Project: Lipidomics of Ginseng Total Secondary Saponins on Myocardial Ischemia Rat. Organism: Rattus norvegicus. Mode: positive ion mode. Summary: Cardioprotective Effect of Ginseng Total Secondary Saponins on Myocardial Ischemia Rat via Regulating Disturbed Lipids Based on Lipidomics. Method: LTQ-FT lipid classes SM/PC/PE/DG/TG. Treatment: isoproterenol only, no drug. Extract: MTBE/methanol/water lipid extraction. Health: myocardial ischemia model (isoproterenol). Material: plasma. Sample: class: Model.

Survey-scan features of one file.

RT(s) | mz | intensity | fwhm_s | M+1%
830 | 627.532 | 3.1e4 | 6 | 44
830 | 927.664 | 9.9e3 | 9 | -
831 | 669.659 | 1.6e4 | 6 | -
833 | 636.629 | 1.2e5 | 5 | 49
833 | 618.618 | 3.9e4 | 4 | -
833 | 658.611 | 1.7e4 | 4 | -
833 | 826.714 | 1.5e4 | 4 | -
835 | 991.759 | 2.0e4 | 5 | -
835 | 990.755 | 2.0e4 | 7 | -
837 | 940.739 | 8.1e4 | 7 | 73
838 | 814.688 | 9.2e3 | 9 | -
839 | 958.750 | 3.3e4 | 6 | 67
840 | 1016.771 | 4.2e4 | 4 | 65
840 | 834.602 | 1.3e4 | 11 | -
841 | 703.576 | 9.1e3 | 5 | -
842 | 966.755 | 3.9e5 | 6 | 65
842 | 971.710 | 2.7e4 | 6 | -
842 | 988.687 | 2.7e4 | 4 | -
843 | 843.731 | 7.7e4 | 6 | 46
843 | 987.684 | 2.3e4 | 5 | -
843 | 706.614 | 1.2e4 | 5 | -
844 | 650.644 | 3.3e5 | 6 | 47
844 | 632.634 | 1.3e5 | 6 | 46
844 | 812.655 | 1.2e5 | 6 | 60
844 | 672.626 | 5.1e4 | 6 | 49
845 | 795.629 | 1.6e4 | 5 | -
848 | 992.770 | 5.2e5 | 6 | 73
848 | 1013.700 | 3.6e4 | 5 | 67
849 | 916.739 | 5.2e4 | 11 | 60
849 | 997.726 | 4.1e4 | 6 | 70
851 | 934.749 | 2.7e4 | 6 | -
851 | 758.220 | 1.2e4 | 6 | -
853 | 783.572 | 1.2e4 | 7 | -
853 | 890.722 | 1.2e4 | 5 | -
854 | 942.755 | 4.1e5 | 6 | 72
854 | 947.710 | 3.3e4 | 6 | -
855 | 963.685 | 3.8e4 | 7 | 52
855 | 834.601 | 1.6e4 | 10 | -
856 | 994.787 | 1.3e5 | 6 | 67
856 | 664.660 | 9.1e4 | 6 | 45
856 | 588.409 | 1.3e4 | 11 | -
856 | 942.711 | 1.3e4 | 7 | -
859 | 960.765 | 2.2e4 | 6 | -
860 | 910.750 | 5.3e4 | 7 | 74
860 | 1019.782 | 2.8e4 | 7 | -
860 | 968.770 | 9.7e5 | 7 | 64
860 | 973.726 | 5.2e4 | 6 | 83
860 | 989.700 | 4.9e4 | 6 | 92
860 | 731.490 | 1.2e4 | 5 | -
862 | 866.724 | 1.7e4 | 7 | -
863 | 918.755 | 3.9e5 | 13 | 64
863 | 964.901 | 5.5e4 | 6 | 47
863 | 939.683 | 2.3e4 | 8 | -
864 | 923.711 | 2.6e4 | 14 | -
865 | 919.717 | 1.5e4 | 7 | -
866 | 892.739 | 8.0e4 | 12 | 61
867 | 921.765 | 2.8e4 | 5 | -
867 | 834.602 | 9.0e3 | 7 | -
868 | 994.786 | 4.2e5 | 6 | 64
868 | 999.743 | 2.5e4 | 5 | -
870 | 944.770 | 1.1e6 | 10 | 66
870 | 965.700 | 6.5e4 | 10 | -
870 | 949.726 | 6.4e4 | 10 | 70
871 | 472.385 | 2.3e4 | 7 | -
871 | 936.766 | 2.5e4 | 7 | -
873 | 842.723 | 2.7e4 | 17 | -
874 | 688.602 | 4.9e4 | 6 | 34
875 | 681.518 | 2.3e4 | 15 | -
875 | 816.706 | 2.1e4 | 5 | -
875 | 588.409 | 1.4e4 | 10 | -
878 | 996.803 | 1.3e5 | 7 | 74
878 | 906.756 | 2.8e4 | 8 | -
878 | 566.428 | 2.6e4 | 16 | -
879 | 714.618 | 2.8e5 | 6 | 54
879 | 679.511 | 2.5e5 | 25 | 38
879 | 868.740 | 9.3e4 | 14 | 60
879 | 702.497 | 6.5e4 | 32 | -
879 | 696.538 | 2.6e4 | 8 | -
880 | 886.750 | 7.9e4 | 6 | 83
880 | 948.793 | 4.4e4 | 4 | -
881 | 975.743 | 2.2e4 | 8 | 79
882 | 970.786 | 4.9e5 | 8 | 61
882 | 912.765 | 7.0e4 | 7 | 68
882 | 1022.801 | 1.2e4 | 5 | -
885 | 894.755 | 6.8e5 | 7 | 58
885 | 915.684 | 2.0e4 | 5 | -
885 | 810.627 | 1.6e4 | 23 | -
886 | 899.711 | 3.3e4 | 7 | -
886 | 927.734 | 2.6e4 | 8 | -
889 | 925.726 | 1.1e5 | 14 | 62
889 | 941.700 | 7.7e4 | 13 | -
889 | 996.803 | 6.7e4 | 6 | -
890 | 921.702 | 2.1e4 | 4 | -
891 | 923.780 | 1.4e5 | 9 | -
891 | 972.783 | 1.4e5 | 7 | -
891 | 921.732 | 6.6e4 | 10 | -
891 | 998.798 | 5.2e4 | 7 | -
891 | 920.827 | 2.4e4 | 9 | -
891 | 920.838 | 4.0e4 | 5 | -
891 | 920.816 | 3.2e4 | 8 | -
891 | 920.905 | 2.5e4 | 6 | -
891 | 920.920 | 2.2e4 | 5 | -
891 | 920.683 | 2.0e4 | 6 | -
892 | 460.385 | 6.2e4 | 8 | 67
893 | 920.770 | 3.5e6 | 8 | 65
893 | 997.798 | 9.6e4 | 4 | -
893 | 942.703 | 6.7e4 | 11 | -
893 | 460.393 | 2.1e4 | 7 | -
894 | 946.786 | 1.2e6 | 7 | 68
894 | 972.803 | 8.6e4 | 12 | 81
894 | 973.788 | 4.6e4 | 8 | -
895 | 844.739 | 1.6e5 | 7 | 67
895 | 815.581 | 6.4e4 | 35 | -
896 | 896.770 | 1.2e6 | 6 | 65
896 | 870.755 | 7.2e5 | 8 | 61
896 | 946.741 | 4.1e4 | 7 | -
897 | 792.596 | 1.5e5 | 60 | -
899 | 690.617 | 1.9e6 | 10 | 51
904 | 690.595 | 3.8e4 | 8 | -
905 | 814.578 | 1.4e5 | 53 | -
905 | 793.599 | 6.5e4 | 36 | -
906 | 858.755 | 1.0e5 | 5 | 52
906 | 950.808 | 5.4e4 | 6 | -
907 | 972.802 | 1.7e5 | 7 | 93
907 | 888.765 | 5.1e4 | 6 | -
908 | 896.770 | 2.0e6 | 8 | 69
908 | 901.725 | 9.7e4 | 9 | 51
908 | 914.781 | 4.3e4 | 6 | -
909 | 948.784 | 9.2e4 | 5 | -
910 | 917.700 | 5.1e4 | 7 | -
911 | 922.745 | 5.0e4 | 17 | 69
912 | 704.633 | 1.1e5 | 6 | -
917 | 927.741 | 1.1e5 | 14 | 74
917 | 786.601 | 4.1e4 | 17 | -
918 | 922.786 | 2.3e6 | 14 | 57
918 | 666.618 | 4.2e5 | 8 | 46
918 | 973.797 | 8.0e4 | 5 | 87
918 | 461.393 | 4.8e4 | 7 | -
918 | 948.801 | 4.4e5 | 9 | 68
919 | 872.813 | 4.7e4 | 7 | -
920 | 846.755 | 5.2e5 | 10 | 56
920 | 877.725 | 1.2e5 | 12 | -
920 | 820.738 | 1.1e5 | 9 | -
922 | 872.770 | 4.8e6 | 9 | 57
922 | 436.385 | 1.2e5 | 9 | -
923 | 898.786 | 1.6e6 | 8 | 63
923 | 924.780 | 9.5e4 | 8 | -
923 | 878.727 | 8.0e4 | 9 | -
926 | 690.618 | 4.2e4 | 13 | -
927 | 718.649 | 1.1e5 | 6 | -
927 | 810.601 | 3.0e4 | 10 | -
931 | 950.818 | 2.1e5 | 14 | 76
934 | 834.754 | 9.7e4 | 8 | 62
935 | 886.786 | 1.0e5 | 8 | 67
936 | 860.771 | 1.3e5 | 8 | 72
936 | 904.745 | 3.4e4 | 10 | -
936 | 899.749 | 2.2e4 | 10 | -
938 | 949.797 | 5.6e4 | 7 | -
938 | 929.757 | 5.5e4 | 17 | -
939 | 898.786 | 1.0e6 | 9 | 64
939 | 924.802 | 9.9e5 | 18 | 66
939 | 975.812 | 5.8e4 | 9 | 75
939 | 809.623 | 4.0e4 | 5 | -
939 | 945.730 | 3.9e4 | 10 | -
939 | 919.715 | 3.9e4 | 7 | -
939 | 449.393 | 2.3e4 | 9 | -
939 | 893.700 | 1.9e4 | 6 | -
940 | 903.741 | 5.4e4 | 12 | -
942 | 946.732 | 2.3e4 | 5 | -
942 | 923.791 | 1.8e4 | 5 | -
943 | 702.497 | 6.8e4 | 27 | -
943 | 810.599 | 3.0e4 | 12 | -
944 | 782.569 | 2.1e4 | 7 | -
946 | 566.428 | 2.7e4 | 14 | -
946 | 913.809 | 2.0e4 | 3 | -
947 | 976.835 | 4.6e4 | 7 | 72
951 | 848.770 | 1.7e6 | 8 | 53
951 | 927.803 | 5.7e4 | 6 | -
951 | 874.844 | 5.3e4 | 7 | -
951 | 874.691 | 3.9e4 | 4 | -
952 | 874.855 | 3.7e4 | 10 | -
953 | 879.742 | 1.2e5 | 16 | 76
953 | 823.758 | 7.3e4 | 8 | -
953 | 575.503 | 6.6e4 | 7 | -
954 | 874.785 | 6.5e6 | 8 | 60
954 | 900.801 | 1.7e6 | 9 | 65
954 | 437.392 | 1.6e5 | 7 | 52
954 | 822.754 | 7.2e4 | 11 | -
954 | 895.715 | 6.3e4 | 13 | -
955 | 668.634 | 9.5e4 | 10 | -
955 | 680.515 | 8.6e4 | 31 | -
955 | 848.736 | 6.1e4 | 9 | -
958 | 905.758 | 4.4e4 | 6 | -
962 | 926.817 | 4.2e5 | 18 | -
962 | 873.775 | 2.8e4 | 12 | -
963 | 898.785 | 2.5e4 | 5 | -
964 | 701.493 | 2.0e5 | 28 | 32
964 | 952.833 | 1.2e5 | 12 | 74
966 | 862.786 | 2.1e5 | 9 | 64
967 | 888.802 | 1.7e5 | 9 | 63
